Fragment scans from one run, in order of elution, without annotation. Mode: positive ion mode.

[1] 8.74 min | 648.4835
{645.492 111; 338.113 125; 337.109 999; 278.991 143; 233.179 51; 175.134 173; 157.121 80; 117.092 182; 108.086 153; 87.045 56}

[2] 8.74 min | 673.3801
{673.380 78; 671.469 310; 670.967 723; 670.466 999; 407.212 41}

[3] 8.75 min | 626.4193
{626.420 203; 624.043 256; 623.401 33; 623.042 999; 622.040 32; 603.414 34; 559.029 40; 541.016 101}

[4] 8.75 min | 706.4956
{706.490 999; 704.546 66; 703.533 63; 703.455 57; 671.472 61; 670.955 97; 670.469 104; 585.423 83; 366.145 107; 365.143 300}

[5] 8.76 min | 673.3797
{673.380 175; 671.467 338; 670.968 817; 670.465 999; 669.961 46; 407.208 105}

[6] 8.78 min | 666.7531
{666.757 999; 664.955 111; 664.472 251; 663.951 291; 663.464 315; 459.337 383; 365.152 104; 337.116 97}

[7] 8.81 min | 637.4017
{637.403 999; 635.450 182; 634.929 131; 634.425 208; 633.933 460; 337.109 154; 325.203 147}

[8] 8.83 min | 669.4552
{669.455 999; 667.749 32; 667.522 102; 667.418 116; 667.093 139; 666.748 89; 666.502 30; 666.439 31; 365.137 35; 169.015 34}

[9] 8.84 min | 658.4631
{656.477 193; 656.433 331; 655.944 750; 655.442 999; 637.734 208; 445.283 211; 389.256 111; 387.242 320; 305.158 208; 115.074 708}

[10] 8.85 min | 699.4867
{699.485 999; 496.838 18; 467.318 29; 438.289 36; 409.273 22; 401.232 18; 389.259 25; 337.106 20; 313.201 23; 117.092 18}

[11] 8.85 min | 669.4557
{669.457 999; 667.513 196; 667.453 105; 667.420 89; 667.096 93; 666.749 45; 666.718 42; 666.461 74; 389.177 59; 365.138 63}

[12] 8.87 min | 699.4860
{699.485 999; 697.453 11; 496.831 6; 496.338 6; 438.793 6; 438.296 15; 409.272 14; 349.182 6; 186.123 6; 175.136 6}

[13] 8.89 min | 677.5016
{675.468 70; 674.492 69; 642.425 66; 366.142 199; 365.140 999; 338.110 77; 337.109 535; 175.134 124; 157.123 55; 117.092 168}

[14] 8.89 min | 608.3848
{608.386 999; 606.418 104; 605.461 279; 605.408 182; 566.682 84; 133.094 84}

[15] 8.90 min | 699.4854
{699.485 999; 467.316 5; 438.292 6}

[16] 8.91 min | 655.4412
{655.439 999; 653.474 23; 652.429 31; 633.435 23; 632.943 56; 632.436 56; 620.424 36; 339.115 40; 338.111 123; 337.107 164}

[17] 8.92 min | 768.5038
{768.506 999; 766.541 26; 765.510 31; 699.986 20; 365.145 20; 357.286 40; 289.253 20; 186.125 18; 133.091 20}

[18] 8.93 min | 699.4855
{699.485 999; 389.256 6; 117.092 6}

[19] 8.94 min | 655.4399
{655.441 999; 653.462 44; 653.394 35; 652.485 31; 632.943 50; 632.424 40; 587.445 28; 339.116 36; 338.113 223; 337.107 222}

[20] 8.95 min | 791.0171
{791.017 999; 789.445 12; 788.897 12; 788.609 13; 788.048 15; 787.569 12; 787.525 14; 365.139 13; 337.110 33; 261.112 12}

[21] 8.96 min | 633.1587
{633.158 999; 631.442 40; 630.405 20; 365.142 20; 357.070 61; 356.079 24; 355.070 33; 333.206 43; 285.011 20; 223.065 33}

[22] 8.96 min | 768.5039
{768.502 999; 766.028 14; 765.565 24; 699.476 17; 680.951 13; 599.442 14; 337.112 12; 291.238 13; 261.117 10; 177.115 17}

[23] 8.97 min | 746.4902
{746.488 999; 743.567 14; 743.503 16; 260.237 12; 133.085 11; 80.947 13}

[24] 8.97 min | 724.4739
{724.474 999; 722.479 20; 721.505 27; 706.495 19; 621.329 23; 593.336 23; 337.110 27; 265.259 19; 177.115 30; 133.085 32}

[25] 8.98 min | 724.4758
{724.473 999; 722.975 16; 721.507 21; 699.473 15; 621.328 24; 600.440 21; 599.430 43; 594.337 17; 593.341 20; 133.084 16}

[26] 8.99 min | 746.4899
{746.488 999; 744.535 10; 744.455 11; 743.527 25; 337.111 12; 271.154 11; 261.221 11; 166.092 11; 133.088 27; 102.069 13}

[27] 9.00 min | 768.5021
{768.504 999; 766.541 15; 765.521 27; 634.381 17; 633.380 13; 600.453 20; 599.434 55; 398.398 12; 177.115 11; 108.086 16}

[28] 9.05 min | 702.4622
{702.462 999; 700.488 142; 699.982 310; 699.482 414; 698.976 227; 467.315 24; 438.292 24; 409.268 24; 380.253 25; 365.139 26}

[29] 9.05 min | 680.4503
{680.447 999; 678.476 24; 677.945 53; 677.456 83; 661.461 15; 538.532 21; 366.141 117; 365.140 442; 338.109 40; 337.108 164}

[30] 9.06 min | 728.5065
{728.507 999; 726.486 18; 726.171 20; 725.977 50; 725.839 26; 725.481 132; 724.977 211; 724.479 9; 706.819 7; 337.109 9}

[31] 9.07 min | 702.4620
{702.460 999; 700.482 88; 699.987 137; 699.484 229; 698.976 117; 467.320 26; 380.254 33; 365.135 37; 337.106 20; 175.134 22}

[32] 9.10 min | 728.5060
{728.506 999; 726.841 5; 726.179 7; 725.979 6; 725.838 13; 725.495 17; 724.975 16}

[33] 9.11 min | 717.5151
{679.460 365; 621.424 639; 563.382 669; 505.340 915; 447.298 999; 389.254 904; 331.213 457; 313.203 346; 175.133 566; 117.091 865}

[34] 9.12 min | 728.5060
{728.506 999; 726.502 7; 726.178 6; 725.843 11; 725.494 12; 724.975 8}

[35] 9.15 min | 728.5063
{728.506 999; 726.171 9; 725.838 14; 725.508 10; 338.111 12; 337.108 46}

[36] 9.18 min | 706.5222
{653.357 430; 495.304 341; 365.141 999; 233.173 476; 175.134 704; 157.123 315; 117.092 720; 115.074 429; 108.086 556; 87.044 368}

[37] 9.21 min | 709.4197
{709.422 999; 707.486 190; 707.409 249; 707.161 105; 706.977 181; 706.824 200; 706.484 459; 706.153 185; 653.356 103; 365.139 140}

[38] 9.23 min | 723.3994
{723.400 999; 721.511 91; 668.342 133; 667.338 205; 622.335 121; 621.330 138; 611.267 96; 593.335 137; 519.263 60; 337.109 108}

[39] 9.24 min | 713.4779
{713.481 999; 710.478 36; 709.973 44; 503.320 51; 445.277 50; 389.256 35; 387.239 45; 115.076 147; 108.089 43; 99.081 41}

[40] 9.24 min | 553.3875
{553.388 999; 551.640 318; 551.356 36; 550.635 604; 337.109 37; 298.350 35}

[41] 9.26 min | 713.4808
{713.482 999; 711.530 15; 709.973 27; 690.979 39; 690.479 49; 469.407 14; 389.256 15; 387.237 16; 337.107 21; 331.224 13}

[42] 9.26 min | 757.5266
{757.526 999; 755.575 7; 754.504 10; 753.984 7; 337.106 5; 184.082 7; 133.983 6; 117.089 5}

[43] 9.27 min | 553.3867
{553.387 699; 551.638 554; 551.364 55; 551.333 44; 550.634 999; 280.266 70}

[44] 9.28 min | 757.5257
{757.526 999; 457.311 6; 389.256 5; 337.107 6}

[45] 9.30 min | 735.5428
{572.536 180; 233.178 331; 175.133 743; 157.124 291; 137.106 295; 117.091 999; 115.076 250; 108.086 517; 99.080 368; 87.045 257}

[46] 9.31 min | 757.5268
{757.877 5; 757.681 5; 757.526 999; 757.018 14; 756.518 16}

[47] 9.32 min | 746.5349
{737.511 470; 679.466 543; 621.423 692; 563.383 801; 505.339 783; 447.297 999; 389.254 919; 175.135 650; 157.103 384; 117.091 953}

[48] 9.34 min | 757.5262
{757.527 999; 757.020 22; 756.521 33}

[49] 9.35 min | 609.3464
{609.346 999; 607.498 32; 607.453 29; 607.333 289; 606.526 22; 606.481 26; 606.395 22; 606.320 33; 411.370 17; 99.081 20}

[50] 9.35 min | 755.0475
{753.451 483; 752.489 417; 679.463 432; 563.379 376; 505.340 559; 447.294 999; 389.253 438; 337.110 479; 175.131 318; 117.090 475}

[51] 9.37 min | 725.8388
{725.840 999; 723.532 30; 722.799 25; 722.528 58; 401.308 23; 337.108 56; 117.093 24}

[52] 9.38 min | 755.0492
{679.469 732; 592.493 991; 563.385 903; 506.344 645; 505.341 772; 447.292 593; 389.252 999; 365.141 549; 337.105 458; 115.077 736}

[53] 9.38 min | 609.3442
{609.344 999; 607.495 47; 607.441 51; 607.330 271; 606.422 37; 355.070 51}

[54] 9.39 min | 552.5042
{550.633 999; 509.323 41; 298.347 42; 298.278 45; 281.268 56; 280.267 429; 263.247 71; 262.253 217; 109.101 54; 108.085 37}

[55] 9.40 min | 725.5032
{725.501 999; 723.538 36; 723.489 45; 722.547 91; 722.482 38; 721.991 56; 409.779 28; 338.110 38; 337.112 58; 175.134 34}

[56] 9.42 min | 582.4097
{582.407 999; 580.454 19; 579.436 26; 558.019 18; 337.109 22; 261.243 26}

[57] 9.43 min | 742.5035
{742.503 999; 739.575 33; 719.998 27; 719.498 43; 621.424 44; 563.390 36; 505.338 45; 447.299 40; 313.201 32; 115.075 31}

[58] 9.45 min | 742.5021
{742.502 999; 720.511 22; 720.003 26; 719.496 45; 505.343 18; 445.281 22; 387.240 26; 260.241 50; 117.094 21; 115.076 27}

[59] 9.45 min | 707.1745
{707.175 999; 366.141 34; 365.138 87; 361.022 22; 357.078 16; 356.074 24; 355.074 22; 223.064 20; 175.132 17; 117.091 13}

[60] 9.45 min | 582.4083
{582.408 999; 580.456 18; 558.051 20; 558.018 20; 337.104 18}

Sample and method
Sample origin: Homo sapiens
Acquired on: maXis
Sample: clinical group: pregnant; treatment: before probiotic supplement; material: rectal swab; method: C18 RP-UHPLC, positive, Bruker maXis Impact
Dataset: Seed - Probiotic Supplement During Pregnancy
